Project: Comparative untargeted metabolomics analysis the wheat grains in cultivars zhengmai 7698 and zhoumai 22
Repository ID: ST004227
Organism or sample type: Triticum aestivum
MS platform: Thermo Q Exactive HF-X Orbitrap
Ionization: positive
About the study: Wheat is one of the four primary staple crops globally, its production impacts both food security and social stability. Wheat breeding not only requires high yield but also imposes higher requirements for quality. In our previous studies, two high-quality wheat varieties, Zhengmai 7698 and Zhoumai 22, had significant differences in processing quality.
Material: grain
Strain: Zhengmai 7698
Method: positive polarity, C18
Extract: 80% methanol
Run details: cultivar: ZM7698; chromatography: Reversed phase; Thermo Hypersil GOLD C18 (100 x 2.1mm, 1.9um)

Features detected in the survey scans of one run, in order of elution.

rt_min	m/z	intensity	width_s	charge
9.45	596.4343	4.0e6	4	1
9.45	445.2533	2.6e7	5	1
9.45	499.1279	1.5e7	5	1
9.45	302.2941	9.0e6	2	-
9.45	378.3329	8.2e6	7	-
9.45	319.1941	8.1e6	5	1
9.45	423.2586	6.5e6	5	-
9.45	1013.6004	6.1e6	11	1
9.45	461.2185	5.9e6	5	-
9.45	367.2839	4.7e6	5	-
9.45	443.3512	4.1e6	7	1
9.45	529.2061	4.1e6	6	-
9.45	393.2295	3.9e6	3	-
9.46	301.2138	2.7e7	3	-
9.46	279.2320	1.4e7	3	-
9.46	317.2061	1.4e7	5	-
9.46	459.1703	1.3e7	5	1
9.46	391.1831	1.3e7	5	1
9.46	351.2206	1.3e7	5	-
9.46	259.2452	7.6e6	83	-
9.46	769.4975	6.5e6	15	1
9.46	349.2051	6.4e6	5	-
9.46	374.2572	5.9e6	3	2
9.46	349.2828	5.3e6	5	-
9.46	671.4553	5.2e6	3	-
9.46	507.2243	4.5e6	4	-
9.46	383.3671	3.9e6	8	-
9.47	317.1788	2.7e7	5	1
9.47	655.4902	2.6e7	10	-
9.47	372.3104	1.2e7	5	1
9.47	465.3336	1.0e7	9	1
9.47	474.3785	6.0e6	5	-
9.47	280.2485	5.5e6	2	-
9.47	1104.7576	5.1e6	5	1
9.47	677.4718	4.9e6	4	1
9.47	393.2412	4.8e6	6	-
9.47	778.5348	4.7e6	9	1
9.47	434.3467	4.4e6	9	-
9.47	273.1797	4.3e6	5	-
9.47	804.4619	4.1e6	8	-
9.47	399.2480	4.0e6	5	-
9.47	299.1892	3.9e6	5	-
9.47	587.5482	3.7e6	13	-
9.47	469.3285	3.4e6	12	-
9.48	643.5266	5.9e6	9	1
9.48	331.2147	5.4e6	5	-
9.48	385.1654	4.3e6	5	-
9.49	597.4121	1.4e7	8	-
9.49	141.0310	8.6e6	28	-
9.49	342.1156	5.9e6	15	-
9.49	613.4069	5.9e6	7	1
9.49	409.1613	3.4e6	7	-
9.50	433.3440	1.2e7	11	-
9.50	791.4802	4.8e6	10	-
9.50	629.4745	4.7e6	8	-
9.50	111.0207	4.5e6	13	-
9.51	322.2713	1.7e7	4	1
9.51	656.4937	1.0e7	10	-
9.51	766.5352	9.1e6	9	1
9.51	411.7686	6.5e6	11	-
9.51	300.2897	5.8e6	4	-
9.51	185.1149	5.4e6	22	-
9.51	427.3161	5.0e6	8	-
9.51	164.9845	4.8e6	11	-
9.51	689.4955	4.2e6	7	-
9.51	103.0069	4.1e6	11	-
9.51	215.1254	4.0e6	12	-
9.51	294.9388	3.7e6	13	-
9.52	808.5724	2.7e7	10	1
9.52	480.3079	2.0e7	5	1
9.52	780.5502	2.0e7	10	1
9.52	405.3337	1.2e7	8	1
9.52	181.0383	7.8e6	10	-
9.52	524.2720	7.7e6	5	1
9.52	183.0628	6.3e6	13	-
9.52	598.4155	6.0e6	8	-
9.52	820.5241	5.4e6	8	1
9.52	311.2192	4.4e6	13	-
9.52	424.8963	4.2e6	6	-
9.53	133.0345	1.3e7	14	1
9.53	167.0227	5.3e6	13	-
9.53	256.0788	4.4e6	13	-
9.53	403.2818	4.3e6	6	-
9.53	165.0608	3.7e6	10	-
9.53	118.9791	3.4e6	13	-
9.54	163.0130	9.3e6	13	-
9.54	485.2634	5.2e6	5	-
9.54	747.4910	4.9e6	9	-
9.55	796.5457	2.2e7	6	1
9.55	612.3243	7.4e6	4	1
9.55	529.2509	6.9e6	5	1
9.55	339.2893	5.9e6	8	-
9.55	865.5304	3.8e6	3	-
9.55	280.6546	3.8e6	3	-
9.56	276.6519	1.4e7	5	2
9.56	507.2691	9.9e6	5	-
9.56	283.6601	9.5e6	4	2
9.56	661.4353	4.6e6	5	2
9.56	133.0024	4.4e6	10	-
9.56	812.5410	3.4e6	8	-
